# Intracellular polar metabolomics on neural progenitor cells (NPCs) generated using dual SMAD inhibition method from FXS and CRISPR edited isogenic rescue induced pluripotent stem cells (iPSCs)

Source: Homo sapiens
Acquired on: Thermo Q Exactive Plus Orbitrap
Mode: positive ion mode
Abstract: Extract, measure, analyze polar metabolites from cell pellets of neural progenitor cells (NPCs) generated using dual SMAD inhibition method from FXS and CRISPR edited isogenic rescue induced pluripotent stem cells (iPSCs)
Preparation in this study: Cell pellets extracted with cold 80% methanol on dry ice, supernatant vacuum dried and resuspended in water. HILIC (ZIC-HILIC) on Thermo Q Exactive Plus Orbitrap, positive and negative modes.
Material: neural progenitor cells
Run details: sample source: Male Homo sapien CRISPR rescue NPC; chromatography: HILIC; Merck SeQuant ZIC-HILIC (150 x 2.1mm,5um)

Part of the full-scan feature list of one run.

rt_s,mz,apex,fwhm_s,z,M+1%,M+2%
930,118.082,7.4e4,52,-,-,-
930,122.077,4.6e4,12,-,-,-
930,148.116,4.3e4,58,-,-,-
931,173.201,3.9e4,16,-,-,-
931,142.948,3.9e4,14,-,-,-
931,107.070,3.6e4,13,-,-,-
931,137.107,3.4e4,12,-,-,-
933,150.077,1.4e5,12,-,-,-
933,74.099,5.7e4,12,-,-,-
933,172.169,4.6e4,30,-,-,-
933,213.094,3.7e4,9,-,-,-
933,208.165,3.6e4,58,-,-,-
933,156.065,3.5e4,19,-,-,-
934,160.062,3.5e4,26,-,-,-
936,174.076,4.8e4,36,-,-,-
937,180.044,5.0e4,72,-,-,-
937,180.138,4.7e4,29,-,-,-
938,194.093,3.9e4,41,-,-,-
938,115.095,3.3e4,16,-,-,-
940,118.091,7.0e4,39,-,-,-
940,259.950,4.4e4,19,-,-,-
940,178.035,4.3e4,22,-,-,-
940,102.013,3.6e4,7,-,-,-
940,84.012,3.1e4,16,-,-,-
941,122.096,4.1e4,33,-,-,-
941,124.112,4.1e4,22,-,-,-
943,147.068,6.0e4,62,-,-,-
944,94.045,4.6e4,25,-,-,-
944,117.066,4.2e4,41,-,-,-
944,212.105,4.2e4,14,-,-,-
944,113.060,3.6e4,20,-,-,-
944,240.142,3.2e4,22,-,-,-
946,126.103,3.0e5,13,-,-,-
946,227.102,3.8e4,23,-,-,-
947,184.097,4.8e4,56,-,-,-
947,194.129,4.5e4,19,-,-,-
947,487.890,4.4e4,10,-,-,-
947,122.086,3.8e4,9,-,-,-
947,71.069,3.5e4,12,-,-,-
949,81.070,4.5e4,56,-,-,-
949,175.108,4.4e4,13,-,-,-
949,142.134,4.3e4,33,-,-,-
949,148.087,4.1e4,33,-,-,-
949,147.055,3.5e4,32,-,-,-
950,91.054,9.2e4,13,-,-,-
950,123.052,4.5e4,6,-,-,-
950,103.123,4.4e4,36,-,-,-
950,205.086,3.9e4,13,-,-,-
950,160.116,3.6e4,13,-,-,-
951,317.934,3.7e4,29,-,-,-
951,225.144,3.4e4,14,-,-,-
953,152.107,4.5e4,10,-,-,-
953,147.092,3.5e4,9,-,-,-
954,475.956,4.4e4,49,-,-,-
954,180.138,3.5e4,16,-,-,-
956,250.093,4.6e4,27,-,-,-
956,149.096,3.8e4,14,-,-,-
956,221.074,3.6e4,23,-,-,-
957,127.087,6.0e5,32,-,-,-
957,112.040,5.0e4,43,-,-,-
957,161.071,4.9e4,20,-,-,-
957,172.169,4.6e4,9,-,-,-
957,110.073,4.5e4,19,-,-,-
959,126.103,3.2e5,26,-,-,-
959,88.079,8.3e4,13,-,-,-
959,122.086,4.4e4,14,-,-,-
959,153.091,4.0e4,22,-,-,-
959,215.157,4.0e4,38,-,-,-
960,208.133,4.1e4,17,-,-,-
963,123.051,7.3e4,291,-,-,-
963,180.065,4.6e4,23,-,-,-
963,157.028,3.8e4,27,-,-,-
964,221.092,4.0e4,13,-,-,-
964,125.060,3.1e4,17,-,-,-
966,175.108,3.5e4,13,-,-,-
969,188.139,4.8e4,30,-,-,-
969,212.104,4.2e4,19,-,-,-
969,188.176,4.2e4,10,-,-,-
969,192.098,3.8e4,14,-,-,-
969,130.123,3.3e4,10,-,-,-
970,75.094,5.3e4,16,-,-,-
970,71.061,4.2e4,10,-,-,-
970,197.128,4.1e4,14,-,-,-
970,147.084,4.0e4,17,-,-,-
972,154.050,4.1e4,14,-,-,-
972,146.137,3.8e4,13,-,-,-
972,192.065,3.5e4,13,-,-,-
973,71.069,4.7e4,22,-,-,-
973,152.107,3.7e4,13,-,-,-
975,117.066,3.4e4,7,-,-,-
975,117.139,3.4e4,17,-,-,-
976,126.066,5.5e4,23,-,-,-
976,154.123,3.8e4,19,-,-,-
977,205.086,4.2e4,20,-,-,-
977,259.950,3.6e4,30,-,-,-
979,266.123,3.4e4,12,-,-,-
980,127.087,5.7e5,7,-,-,-
980,203.102,3.6e4,10,-,-,-
983,126.103,2.5e5,12,-,-,-
